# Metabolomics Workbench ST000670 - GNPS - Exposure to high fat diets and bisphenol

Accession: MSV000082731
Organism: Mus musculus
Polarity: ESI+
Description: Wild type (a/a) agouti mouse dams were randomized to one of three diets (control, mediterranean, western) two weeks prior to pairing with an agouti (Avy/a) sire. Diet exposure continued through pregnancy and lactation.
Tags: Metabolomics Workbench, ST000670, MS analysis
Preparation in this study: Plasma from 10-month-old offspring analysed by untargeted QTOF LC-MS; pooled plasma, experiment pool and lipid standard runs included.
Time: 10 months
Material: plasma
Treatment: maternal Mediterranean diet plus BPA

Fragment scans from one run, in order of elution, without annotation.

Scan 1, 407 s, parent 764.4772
{"masses": [184.0730, 185.0760, 186.0773, 187.0804, 579.5325, 762.1479],
 "heights": [999, 442, 408, 86, 154, 36]}

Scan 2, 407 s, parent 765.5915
{"masses": [184.0729, 185.0760, 186.0779, 187.0806, 188.0813, 579.5320, 580.5400, 763.5940, 765.5979],
 "heights": [372, 146, 178, 46, 14, 83, 108, 166, 999]}

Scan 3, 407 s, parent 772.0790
{"masses": [184.0729, 185.0770, 186.0771, 580.5400, 599.5024, 600.5010, 723.4955, 724.4960, 760.5808, 761.5864, 762.5903, 763.5981, 764.5944, 765.5988],
 "heights": [999, 58, 32, 41, 32, 24, 49, 39, 282, 294, 39, 40, 237, 521]}

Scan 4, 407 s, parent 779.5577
{"masses": [184.0726, 478.3322, 504.3442, 577.5162, 599.4997, 723.4922, 724.4947, 760.5836, 761.5862, 765.6024, 771.6046, 772.5837],
 "heights": [211, 33, 54, 31, 21, 23, 25, 104, 101, 35, 90, 999]}

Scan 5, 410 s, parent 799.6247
{"masses": [184.0727, 185.0761, 651.5328, 792.5848],
 "heights": [999, 116, 248, 828]}

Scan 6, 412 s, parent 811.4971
{"masses": [86.0977, 125.0001, 184.0730, 184.8505, 184.8639, 184.9597, 185.0751, 524.3698, 525.3730, 809.0057],
 "heights": [33, 78, 999, 24, 39, 64, 263, 31, 36, 216]}

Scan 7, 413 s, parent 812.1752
{"masses": [124.9998, 184.0732, 185.0762, 186.0777, 809.0020, 809.9995],
 "heights": [45, 999, 268, 64, 24, 33]}

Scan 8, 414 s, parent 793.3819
{"masses": [184.0726, 651.5351, 652.5364, 784.5804, 785.5880, 786.5955],
 "heights": [178, 65, 546, 999, 27, 41]}

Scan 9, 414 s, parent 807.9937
{"masses": [184.0731, 185.0755, 625.5153, 651.5320, 652.5376, 749.5075, 784.5830, 786.6007, 787.6028, 788.6048, 793.5596],
 "heights": [632, 45, 38, 26, 243, 56, 100, 816, 999, 289, 238]}

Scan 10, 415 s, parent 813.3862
{"masses": [184.0737, 185.0764, 186.0777, 811.0021],
 "heights": [999, 308, 169, 45]}

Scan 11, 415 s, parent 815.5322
{"masses": [184.0733, 185.0756, 186.0780, 812.6042, 813.6102],
 "heights": [327, 133, 80, 66, 999]}

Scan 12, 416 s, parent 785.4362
{"masses": [184.0729, 185.0764],
 "heights": [999, 76]}

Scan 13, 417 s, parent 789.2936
{"masses": [124.9994, 184.0735, 185.0763, 186.0775, 785.5837, 786.5977, 787.0788],
 "heights": [25, 999, 327, 197, 32, 30, 41]}

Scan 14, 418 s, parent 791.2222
{"masses": [184.0731, 185.0758, 186.0774, 187.0807, 788.6046, 789.6082],
 "heights": [448, 180, 154, 35, 178, 999]}

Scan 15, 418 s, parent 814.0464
{"masses": [124.9993, 184.0730, 185.0758, 186.0771, 790.6086, 791.6119, 811.0087],
 "heights": [33, 999, 226, 111, 34, 48, 22]}

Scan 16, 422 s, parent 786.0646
{"masses": [86.0975, 124.9997, 184.0728, 184.8510, 184.8635, 184.9595, 185.0654, 185.1671, 502.3278, 506.3591, 524.3695, 603.5315, 750.5397, 784.0810],
 "heights": [32, 79, 999, 36, 49, 82, 72, 62, 28, 22, 74, 28, 22, 250]}

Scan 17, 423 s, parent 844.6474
{"masses": [184.0729, 786.5999, 820.6185, 844.6470],
 "heights": [209, 999, 517, 229]}

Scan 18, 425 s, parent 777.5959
{"masses": [184.0730, 185.0759, 186.0780, 341.3057, 387.2889, 388.2914, 390.2766, 391.2796, 627.5345, 636.5424, 768.5497, 777.5998],
 "heights": [106, 36, 21, 131, 82, 97, 51, 42, 968, 60, 381, 999]}

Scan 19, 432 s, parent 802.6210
{"masses": [184.0730, 185.0759, 186.0766, 385.2722, 418.3062, 661.5522, 741.6275, 759.5706, 759.6349, 800.0464, 802.6202],
 "heights": [310, 38, 13, 23, 12, 9, 7, 51, 262, 8, 999]}

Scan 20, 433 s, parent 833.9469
{"masses": [184.0729, 651.5300, 775.5212, 809.5861, 810.5981, 812.6115, 813.6156, 814.6191],
 "heights": [519, 71, 76, 26, 999, 127, 116, 38]}

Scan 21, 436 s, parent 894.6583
{"masses": [184.0728, 836.6124, 862.6294, 894.6664],
 "heights": [231, 455, 999, 99]}

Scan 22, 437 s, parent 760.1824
{"masses": [184.0735, 185.0758, 579.5326, 758.1492],
 "heights": [999, 44, 361, 30]}

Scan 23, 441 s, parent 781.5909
{"masses": [184.0727, 185.0759, 186.0764, 638.5583, 639.5645, 640.5659, 722.5382, 764.6029, 781.5829],
 "heights": [275, 79, 33, 53, 48, 292, 23, 999, 684]}

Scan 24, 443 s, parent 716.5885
{"masses": [184.0726, 261.2195, 263.2357, 335.2560, 337.2719, 339.2191, 339.2862, 506.3603, 507.3645, 599.5023, 608.3241, 617.5120, 634.5357, 716.5908],
 "heights": [380, 10, 10, 12, 262, 18, 33, 30, 16, 330, 69, 226, 214, 999]}

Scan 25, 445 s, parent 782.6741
{"masses": [184.0730, 264.2686, 282.2791, 584.5751, 602.5861, 620.5957, 641.5739, 764.6385, 772.6187],
 "heights": [232, 232, 24, 108, 445, 65, 37, 999, 318]}

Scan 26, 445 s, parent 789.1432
{"masses": [86.0978, 125.0000, 184.0732, 184.9607, 185.0753, 524.3705, 602.5863, 764.6401, 782.5707, 786.0876, 787.0920],
 "heights": [35, 80, 999, 46, 179, 25, 22, 37, 25, 39, 88]}

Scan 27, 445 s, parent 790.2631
{"masses": [124.9998, 184.0736, 185.0764, 186.0778, 788.0880, 788.6169],
 "heights": [36, 999, 279, 81, 51, 25]}

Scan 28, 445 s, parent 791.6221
{"masses": [184.0734, 185.0762, 186.0773, 789.0889, 789.6174, 791.6237],
 "heights": [178, 56, 32, 7, 14, 999]}

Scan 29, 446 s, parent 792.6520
{"masses": [184.0730, 185.0760, 186.0774, 187.0807, 651.5649, 790.6201],
 "heights": [999, 404, 321, 69, 31, 69]}

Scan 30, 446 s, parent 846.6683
{"masses": [184.0731, 788.6162, 812.6120, 812.6658, 846.6622],
 "heights": [303, 999, 206, 112, 267]}

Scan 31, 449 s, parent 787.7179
{"masses": [184.0736, 185.0761, 605.5493, 746.5813, 786.0908],
 "heights": [999, 80, 60, 49, 30]}

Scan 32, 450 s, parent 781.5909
{"masses": [184.0722, 389.2979, 589.5534, 590.5565, 639.5694, 640.5715, 731.5725, 781.5885],
 "heights": [22, 13, 39, 513, 47, 655, 423, 999]}

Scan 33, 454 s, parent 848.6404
{"masses": [184.0728, 789.6176, 790.6193, 836.6138, 845.9293, 848.6516],
 "heights": [151, 15, 119, 13, 5, 999]}

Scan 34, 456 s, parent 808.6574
{"masses": [184.0731, 262.2525, 264.2686, 603.5320, 610.5911, 612.6057, 625.5153, 628.6011, 646.6114, 667.5886, 749.5065, 790.6544, 799.6675, 805.9982],
 "heights": [698, 158, 92, 22, 119, 26, 99, 457, 63, 35, 120, 999, 597, 27]}

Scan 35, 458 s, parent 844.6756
{"masses": [184.0729, 282.2788, 313.2737, 337.2733, 339.2895, 575.5023, 610.1832, 610.5378, 646.6113, 661.5510, 664.6219, 682.6320, 785.5429, 786.6005],
 "heights": [167, 45, 181, 178, 47, 449, 84, 192, 80, 72, 448, 932, 290, 999]}

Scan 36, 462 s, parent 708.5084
{"masses": [337.2733, 339.2894, 495.2626, 551.3275, 601.5186, 607.3887, 609.3937, 619.5280, 636.5557, 663.4520, 665.4597, 665.5103, 665.5883, 708.5107],
 "heights": [92, 126, 123, 199, 325, 268, 95, 80, 133, 668, 249, 339, 66, 999]}

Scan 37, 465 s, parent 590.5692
{"masses": [89.0594, 133.0871, 149.0233, 167.0334, 191.0708, 195.1219, 209.0823, 279.1589, 377.3158, 391.2841, 573.3880, 590.5718],
 "heights": [22, 48, 999, 135, 25, 200, 25, 100, 39, 264, 39, 550]}

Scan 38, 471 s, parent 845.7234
{"masses": [184.0733, 185.0762, 787.6047, 787.6679, 796.6705, 814.6863, 845.7204],
 "heights": [761, 101, 112, 574, 49, 999, 103]}

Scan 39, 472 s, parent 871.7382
{"masses": [184.0728, 812.5640, 813.6824, 848.6534, 866.6591, 871.7352],
 "heights": [252, 35, 999, 34, 823, 146]}

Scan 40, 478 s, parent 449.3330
{"masses": [59.0620, 383.2740, 383.3322, 449.3344],
 "heights": [348, 42, 999, 215]}

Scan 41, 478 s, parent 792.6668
{"masses": [184.0731, 185.0761, 186.0772, 264.2687, 337.2730, 420.3241, 612.6050, 615.5709, 630.6160, 756.5878],
 "heights": [999, 264, 102, 217, 250, 123, 118, 93, 46, 894]}

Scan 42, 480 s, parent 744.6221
{"masses": [184.0733, 313.2745, 339.2897, 577.5190, 595.5297, 612.5566, 744.6265],
 "heights": [280, 388, 486, 999, 60, 263, 810]}

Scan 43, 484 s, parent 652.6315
{"masses": [265.2530, 339.2891, 603.5346, 621.5451, 638.5720, 652.6271],
 "heights": [31, 999, 881, 71, 235, 61]}

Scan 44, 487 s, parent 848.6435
{"masses": [184.0729, 779.5526, 789.5776, 790.6309, 816.6427, 838.6302, 842.6616, 848.6511],
 "heights": [215, 24, 27, 47, 69, 252, 999, 618]}

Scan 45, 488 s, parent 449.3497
{"masses": [59.0627, 59.0880, 301.1420, 337.2050, 383.3304, 413.2656, 449.3549],
 "heights": [392, 27, 137, 32, 287, 999, 22]}

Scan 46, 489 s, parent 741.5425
{"masses": [175.1519, 335.2234, 369.3520, 370.3564, 371.3517, 373.1969, 429.0866, 579.5337, 684.2051, 694.5327, 694.5719, 703.5670, 738.6103, 741.5421],
 "heights": [32, 47, 375, 43, 79, 75, 66, 489, 277, 150, 61, 52, 287, 999]}

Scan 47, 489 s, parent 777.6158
{"masses": [59.0629, 369.3509, 373.1986, 579.5378, 666.5901, 684.1996, 694.5328, 703.5441, 721.5729, 738.5959, 741.5403, 741.6472, 777.6158],
 "heights": [62, 88, 91, 179, 29, 85, 41, 47, 30, 92, 999, 23, 354]}

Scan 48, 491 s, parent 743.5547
{"masses": [262.2531, 264.2698, 550.6307, 603.5416, 610.5908, 628.6003, 646.6127, 650.6489, 668.5265, 668.5943, 668.6442, 743.5574],
 "heights": [39, 31, 38, 43, 36, 301, 49, 42, 27, 999, 59, 385]}

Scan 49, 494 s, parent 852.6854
{"masses": [184.0723, 632.6254, 647.4976, 650.6440, 668.6519, 669.5426, 771.5031, 780.6638, 798.6733, 820.6595, 830.5877, 830.6604, 830.7079, 852.6821],
 "heights": [126, 19, 20, 82, 127, 24, 17, 44, 17, 372, 262, 238, 79, 999]}

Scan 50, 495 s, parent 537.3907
{"masses": [149.0456, 149.0597, 233.0378, 251.0476, 419.2294, 419.3539, 475.2966, 475.4096, 478.3831, 478.4048, 492.3929, 492.4133, 492.4448, 537.3938],
 "heights": [47, 31, 29, 51, 26, 149, 183, 56, 140, 56, 43, 177, 71, 999]}

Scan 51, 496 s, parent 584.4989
{"masses": [147.1158, 189.1640, 199.1356, 215.1804, 369.3500, 478.3860, 492.4089, 492.5168, 537.3665, 537.3874, 537.4124, 569.3525, 569.4315, 584.5034],
 "heights": [137, 55, 46, 47, 850, 159, 54, 72, 93, 545, 236, 154, 999, 253]}

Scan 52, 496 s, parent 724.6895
{"masses": [59.0623, 590.5850, 630.5804, 662.6039, 724.6918],
 "heights": [36, 72, 270, 999, 168]}

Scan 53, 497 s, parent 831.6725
{"masses": [184.0731, 389.3058, 420.3222, 593.5850, 625.5120, 662.6035, 667.6010, 749.5133, 808.5851, 831.6688],
 "heights": [88, 62, 28, 31, 33, 39, 67, 57, 999, 133]}

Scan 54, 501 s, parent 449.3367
{"masses": [59.0622, 149.0225, 167.0331, 191.0681, 279.1628, 301.1396, 391.2829, 396.2660, 413.2649, 449.3376],
 "heights": [378, 195, 27, 21, 24, 75, 194, 21, 999, 128]}

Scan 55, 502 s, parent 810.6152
{"masses": [184.0732, 669.6165, 751.5260, 760.5856, 782.5676, 801.6734, 808.0268, 810.6049],
 "heights": [140, 144, 6, 11, 68, 117, 5, 999]}

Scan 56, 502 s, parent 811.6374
{"masses": [184.0728, 185.0752, 337.2756, 369.3544, 627.5292, 669.6157, 670.6177, 751.5219, 751.5795, 752.5299, 782.5715, 801.6716],
 "heights": [999, 78, 28, 28, 45, 581, 713, 75, 30, 43, 71, 88]}

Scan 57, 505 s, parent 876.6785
{"masses": [184.0728, 789.6211, 818.6639, 834.6761, 876.6816],
 "heights": [115, 13, 17, 579, 999]}

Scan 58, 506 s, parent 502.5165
{"masses": [89.0607, 107.0719, 216.9854, 258.0374, 289.2749, 327.2621, 357.0026, 383.3346, 383.3618, 478.3463, 478.3900, 478.5077, 485.3467, 502.5211],
 "heights": [35, 64, 24, 40, 28, 60, 31, 999, 89, 72, 758, 217, 82, 290]}

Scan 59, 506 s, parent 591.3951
{"masses": [235.0556, 259.1677, 289.2713, 347.1730, 383.2746, 383.3300, 441.3092, 478.3884, 502.5093, 502.5304, 529.4603, 574.4538, 574.5150, 591.3927],
 "heights": [37, 33, 16, 18, 25, 95, 20, 110, 22, 22, 132, 23, 168, 999]}

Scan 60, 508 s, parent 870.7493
{"masses": [184.0732, 264.2680, 282.2790, 614.6227, 632.6326, 650.6465, 671.6308, 794.6871, 812.6125, 812.6917, 870.7458],
 "heights": [123, 174, 21, 94, 277, 24, 221, 655, 999, 228, 162]}

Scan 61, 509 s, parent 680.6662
{"masses": [59.0624, 604.5994, 607.3883, 616.1745, 617.1760, 644.5980, 662.6421, 663.4509, 670.6097, 676.6193, 680.6650],
 "heights": [231, 24, 25, 59, 23, 24, 21, 77, 779, 243, 999]}

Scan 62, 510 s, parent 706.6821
{"masses": [59.0630, 264.2655, 604.5973, 607.3917, 616.1744, 630.6152, 648.6232, 662.6430, 663.4591, 670.6084, 676.6190, 680.4739, 680.6655, 706.6813],
 "heights": [198, 19, 24, 16, 23, 25, 16, 21, 42, 181, 59, 14, 470, 999]}

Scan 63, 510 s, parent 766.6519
{"masses": [467.3732, 493.3899, 551.3272, 577.5197, 630.6147, 663.4490, 670.6102, 676.6179, 680.6644, 706.6816, 766.6520],
 "heights": [76, 107, 22, 77, 39, 21, 125, 32, 262, 999, 294]}

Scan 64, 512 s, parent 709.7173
{"masses": [88.1131, 264.2675, 339.2898, 367.3202, 604.6024, 622.6130, 631.5646, 645.5493, 645.5975, 649.5788, 666.6017, 709.7168],
 "heights": [232, 43, 451, 451, 138, 69, 999, 84, 275, 101, 469, 714]}

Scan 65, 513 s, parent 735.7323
{"masses": [88.1125, 184.0729, 264.2664, 282.2786, 339.2906, 367.3207, 604.6044, 630.6177, 631.5664, 645.6022, 648.6295, 666.6011, 709.7159, 735.7314],
 "heights": [253, 92, 75, 33, 47, 32, 81, 228, 140, 45, 99, 75, 337, 999]}

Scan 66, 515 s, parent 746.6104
{"masses": [184.0704, 359.2180, 369.3512, 722.5925, 725.2415, 727.5620, 727.6426, 739.4769, 739.5651, 739.6295, 746.6011],
 "heights": [24, 61, 148, 33, 20, 999, 23, 21, 51, 593, 154]}

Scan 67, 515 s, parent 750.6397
{"masses": [88.1120, 161.1319, 184.0729, 310.3106, 359.2132, 369.3510, 448.3470, 727.5634, 739.5195, 739.5667, 739.6330, 746.5407, 746.5989, 750.6384],
 "heights": [21, 15, 21, 19, 18, 238, 19, 462, 14, 30, 286, 20, 170, 999]}

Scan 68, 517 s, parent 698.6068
{"masses": [135.1164, 147.1152, 161.1314, 175.1472, 277.2116, 295.2269, 319.2259, 369.3509, 515.4197, 663.5695, 687.4399, 687.5343, 687.5751, 698.6031],
 "heights": [27, 35, 34, 29, 21, 91, 25, 999, 52, 104, 22, 40, 113, 594]}

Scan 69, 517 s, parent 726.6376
{"masses": [335.2180, 369.3519, 698.6072, 703.5611, 726.6360],
 "heights": [79, 126, 105, 999, 170]}

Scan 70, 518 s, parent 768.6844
{"masses": [88.1124, 184.0720, 355.0665, 415.0335, 503.1125, 703.5569, 758.2181, 758.2599, 758.5714, 763.2010, 763.6209, 768.6874],
 "heights": [25, 105, 26, 25, 35, 46, 269, 37, 519, 24, 999, 116]}

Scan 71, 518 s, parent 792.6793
{"masses": [88.1129, 184.0734, 310.3100, 369.3540, 493.3904, 519.4021, 703.5613, 758.2180, 758.5677, 763.6199, 764.1844, 768.5852, 768.6242, 768.6780],
 "heights": [142, 126, 50, 67, 69, 43, 121, 324, 499, 999, 45, 123, 77, 291]}

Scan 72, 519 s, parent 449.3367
{"masses": [59.0626, 383.3319, 449.3372],
 "heights": [999, 867, 689]}

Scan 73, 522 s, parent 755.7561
{"masses": [88.1133, 333.2032, 369.3517, 690.6368, 701.5462, 755.7629],
 "heights": [31, 119, 50, 280, 999, 113]}

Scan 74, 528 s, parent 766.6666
{"masses": [88.1130, 737.6173, 766.6689],
 "heights": [200, 850, 999]}

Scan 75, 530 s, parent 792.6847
{"masses": [88.1132, 184.0726, 310.3073, 385.2706, 743.5434, 761.5870, 792.6793],
 "heights": [60, 101, 28, 20, 29, 999, 281]}

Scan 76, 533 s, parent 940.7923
{"masses": [184.0730, 725.5470, 788.6138, 788.6635, 828.5737, 828.6816, 870.6936, 877.7336, 940.7938],
 "heights": [158, 48, 129, 32, 33, 169, 999, 82, 312]}

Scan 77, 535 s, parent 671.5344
{"masses": [264.2693, 282.2805, 285.1823, 303.1948, 369.3478, 482.4323, 602.6204, 614.6197, 632.6340, 647.5555, 650.6436, 660.5311, 660.6278, 671.5375],
 "heights": [111, 26, 37, 45, 18, 16, 14, 49, 405, 20, 52, 29, 271, 999]}

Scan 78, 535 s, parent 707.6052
{"masses": [59.0626, 303.1932, 368.3421, 632.6340, 660.6282, 671.5375, 707.6074],
 "heights": [42, 37, 22, 107, 95, 999, 267]}

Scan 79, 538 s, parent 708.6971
{"masses": [59.0624, 264.2687, 367.3351, 369.3512, 381.3531, 411.3452, 435.3469, 575.5062, 632.6354, 663.4500, 672.6249, 688.5198, 688.6010, 708.6962],
 "heights": [178, 7, 11, 16, 8, 21, 15, 16, 37, 9, 231, 21, 148, 999]}

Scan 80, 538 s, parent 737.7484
{"masses": [88.1127, 264.2684, 383.3675, 384.3702, 579.5327, 614.6215, 632.6317, 650.6454, 672.6281, 688.5983, 702.5820, 708.6100, 708.6979, 737.7476],
 "heights": [291, 44, 32, 32, 17, 16, 190, 69, 50, 27, 21, 47, 629, 999]}

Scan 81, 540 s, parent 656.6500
{"masses": [268.2991, 313.2757, 340.3568, 439.3737, 529.4609, 565.5577, 573.5582, 583.5646, 590.6232, 600.4715, 600.5312, 608.6337, 621.5784, 656.6505],
 "heights": [264, 67, 83, 61, 169, 264, 54, 77, 237, 86, 61, 611, 77, 999]}

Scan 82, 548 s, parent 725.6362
{"masses": [59.0620, 311.2237, 312.2249, 335.1248, 357.2046, 369.3520, 370.3530, 397.3829, 398.3869, 413.2632, 666.4838, 708.5997, 723.2833, 725.6292],
 "heights": [86, 17, 18, 54, 102, 30, 18, 97, 158, 26, 28, 31, 16, 999]}

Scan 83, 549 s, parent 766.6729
{"masses": [88.1131, 184.0728, 370.3552, 577.5208, 579.5387, 581.5355, 625.5164, 702.5812, 720.5849, 725.5388, 737.5979, 766.6687],
 "heights": [90, 48, 16, 16, 32, 21, 30, 26, 23, 20, 717, 999]}

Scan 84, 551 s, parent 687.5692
{"masses": [369.3524, 383.3277, 411.3477, 439.3758, 467.4097, 495.4428, 523.4710, 529.4574, 551.5056, 646.6550, 671.5713, 671.6124, 684.6147, 687.5659],
 "heights": [152, 999, 244, 171, 409, 352, 290, 35, 63, 67, 138, 22, 944, 559]}

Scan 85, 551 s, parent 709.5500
{"masses": [369.3503, 383.3286, 411.3448, 439.3751, 467.4096, 495.4411, 523.4700, 671.5694, 684.6163, 687.4877, 687.5685, 687.6240, 687.6522, 709.5531],
 "heights": [101, 999, 111, 151, 158, 258, 149, 136, 462, 76, 779, 76, 165, 969]}

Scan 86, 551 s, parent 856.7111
{"masses": [184.0727, 369.3496, 599.5002, 647.5042, 734.5750, 734.6465, 761.4984, 771.4861, 791.5435, 830.5623, 830.6951, 856.7151],
 "heights": [257, 47, 43, 30, 47, 64, 31, 18, 16, 139, 582, 999]}

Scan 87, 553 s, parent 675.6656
{"masses": [360.3521, 640.6273, 658.6374, 675.6649],
 "heights": [688, 999, 34, 224]}

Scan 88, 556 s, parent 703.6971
{"masses": [360.3513, 361.3552, 640.6270, 641.6299, 703.6954],
 "heights": [168, 183, 28, 999, 699]}

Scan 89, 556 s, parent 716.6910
{"masses": [59.0626, 325.2138, 343.2236, 641.6320, 703.6946, 711.5675, 716.6889],
 "heights": [231, 21, 63, 80, 191, 999, 403]}

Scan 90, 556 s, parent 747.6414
{"masses": [59.0626, 88.1107, 184.0741, 343.2265, 641.6325, 703.5500, 703.5703, 703.6915, 711.5667, 711.6459, 716.4252, 716.5834, 716.6923, 747.6375],
 "heights": [97, 31, 29, 52, 101, 33, 30, 215, 999, 27, 27, 30, 698, 334]}

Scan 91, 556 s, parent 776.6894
{"masses": [88.1135, 132.1364, 184.0720, 640.6265, 641.6276, 703.6889, 703.7277, 711.5658, 716.5627, 716.6904, 747.5862, 747.6349, 747.7231, 747.7452],
 "heights": [96, 41, 50, 167, 109, 192, 46, 999, 65, 769, 98, 625, 52, 62]}
